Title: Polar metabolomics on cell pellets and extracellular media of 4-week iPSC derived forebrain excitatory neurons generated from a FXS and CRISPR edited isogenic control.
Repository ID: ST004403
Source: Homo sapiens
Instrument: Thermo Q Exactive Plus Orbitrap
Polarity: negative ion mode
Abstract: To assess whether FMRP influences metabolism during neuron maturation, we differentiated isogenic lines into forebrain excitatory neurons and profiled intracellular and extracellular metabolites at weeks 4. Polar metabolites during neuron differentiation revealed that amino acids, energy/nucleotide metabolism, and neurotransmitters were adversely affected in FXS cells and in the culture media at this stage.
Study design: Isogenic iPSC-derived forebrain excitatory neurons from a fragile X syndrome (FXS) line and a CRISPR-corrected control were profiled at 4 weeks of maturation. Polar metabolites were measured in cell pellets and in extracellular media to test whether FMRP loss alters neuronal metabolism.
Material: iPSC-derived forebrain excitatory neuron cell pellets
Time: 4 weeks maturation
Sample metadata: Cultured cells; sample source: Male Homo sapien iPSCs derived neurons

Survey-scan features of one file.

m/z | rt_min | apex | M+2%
107.035 | 0.11 | 6.2e6 | -
106.040 | 0.16 | 1.8e7 | -
83.024 | 0.30 | 6.3e6 | -
107.035 | 0.33 | 7.9e6 | -
106.040 | 0.42 | 2.2e7 | -
83.024 | 0.47 | 7.5e6 | -
107.043 | 0.47 | 1.4e6 | -
107.035 | 0.52 | 1.0e7 | -
106.040 | 0.71 | 1.8e7 | -
91.029 | 0.81 | 3.1e6 | -
106.040 | 0.91 | 2.3e7 | -
91.029 | 0.93 | 3.8e6 | -
106.040 | 1.05 | 2.3e7 | -
99.019 | 1.20 | 1.0e6 | -
107.035 | 1.24 | 8.6e6 | -
107.043 | 1.24 | 1.1e6 | -
162.959 | 1.32 | 6.5e5 | -
106.040 | 1.63 | 1.3e7 | -
166.053 | 1.73 | 1.1e6 | -
485.283 | 1.90 | 4.4e6 | 5
885.552 | 1.90 | 1.2e6 | -
473.283 | 1.90 | 9.7e5 | 6
838.562 | 1.90 | 8.3e5 | 29
887.566 | 1.90 | 7.0e5 | 21
810.531 | 1.90 | 6.3e5 | -
317.140 | 1.90 | 6.1e5 | -
836.546 | 1.90 | 5.5e5 | -
325.185 | 1.90 | 3.9e6 | 4
339.200 | 1.90 | 1.0e6 | 2
421.227 | 1.90 | 6.9e5 | 5
265.148 | 1.92 | 4.2e6 | 5
748.530 | 1.92 | 5.8e5 | -
311.169 | 1.93 | 5.1e6 | 2
297.153 | 1.93 | 2.8e6 | 5
283.264 | 1.94 | 4.9e7 | 2
277.145 | 1.94 | 4.6e6 | 2
279.161 | 1.94 | 5.8e5 | -
766.541 | 1.94 | 5.7e5 | -
722.515 | 1.94 | 5.5e5 | -
255.233 | 1.97 | 5.2e7 | 1
447.135 | 1.97 | 1.4e6 | -
165.040 | 1.97 | 1.2e6 | -
239.060 | 1.97 | 9.8e5 | -
269.132 | 1.97 | 7.0e5 | -
750.546 | 1.97 | 5.9e5 | -
223.028 | 1.97 | 5.1e5 | -
281.249 | 1.97 | 1.2e6 | 23
248.080 | 1.97 | 1.1e6 | -
297.244 | 1.97 | 5.8e5 | -
241.217 | 1.99 | 1.5e6 | -
253.218 | 1.99 | 6.3e5 | 45
299.259 | 1.99 | 6.0e5 | -
227.201 | 2.00 | 3.1e6 | -
269.213 | 2.00 | 9.9e5 | -
239.202 | 2.00 | 5.0e5 | -
91.029 | 2.02 | 2.5e6 | -
236.096 | 2.02 | 2.0e6 | -
820.573 | 2.02 | 1.8e6 | -
792.541 | 2.02 | 1.5e6 | -
818.557 | 2.02 | 9.9e5 | -
252.074 | 2.02 | 7.2e5 | 10
239.129 | 2.02 | 5.2e5 | -
336.328 | 2.02 | 1.0e6 | -
107.035 | 2.04 | 6.9e6 | -
293.176 | 2.04 | 4.7e6 | 2
374.245 | 2.04 | 2.6e6 | -
213.186 | 2.04 | 1.1e6 | -
271.228 | 2.04 | 1.0e6 | -
790.525 | 2.04 | 6.8e5 | -
197.154 | 2.04 | 6.0e5 | -
269.140 | 2.04 | 1.8e6 | -
199.170 | 2.06 | 4.1e6 | -
205.159 | 2.06 | 1.4e6 | -
249.150 | 2.07 | 2.0e6 | -
211.134 | 2.09 | 2.4e6 | -
237.150 | 2.09 | 1.5e6 | -
185.154 | 2.09 | 1.3e6 | -
793.544 | 2.09 | 8.1e5 | -
265.108 | 2.09 | 6.7e5 | -
401.161 | 2.09 | 5.7e5 | -
283.155 | 2.09 | 5.5e5 | -
468.129 | 2.11 | 3.6e7 | 3
171.138 | 2.11 | 2.5e6 | -
207.139 | 2.11 | 8.4e5 | -
199.133 | 2.11 | 5.3e5 | -
253.145 | 2.11 | 2.8e6 | -
209.154 | 2.13 | 1.7e6 | -
236.078 | 2.13 | 1.2e6 | -
188.111 | 2.13 | 1.0e6 | -
417.156 | 2.14 | 8.0e5 | -
161.060 | 2.16 | 9.7e5 | -
157.123 | 2.18 | 6.0e6 | -
155.107 | 2.18 | 9.3e5 | -
221.082 | 2.18 | 5.1e5 | -
177.091 | 2.23 | 3.1e6 | -
119.049 | 2.23 | 8.9e5 | -
155.071 | 2.23 | 5.3e5 | -
143.107 | 2.25 | 3.3e6 | -
199.116 | 2.30 | 2.4e6 | -
242.176 | 2.31 | 2.3e6 | -
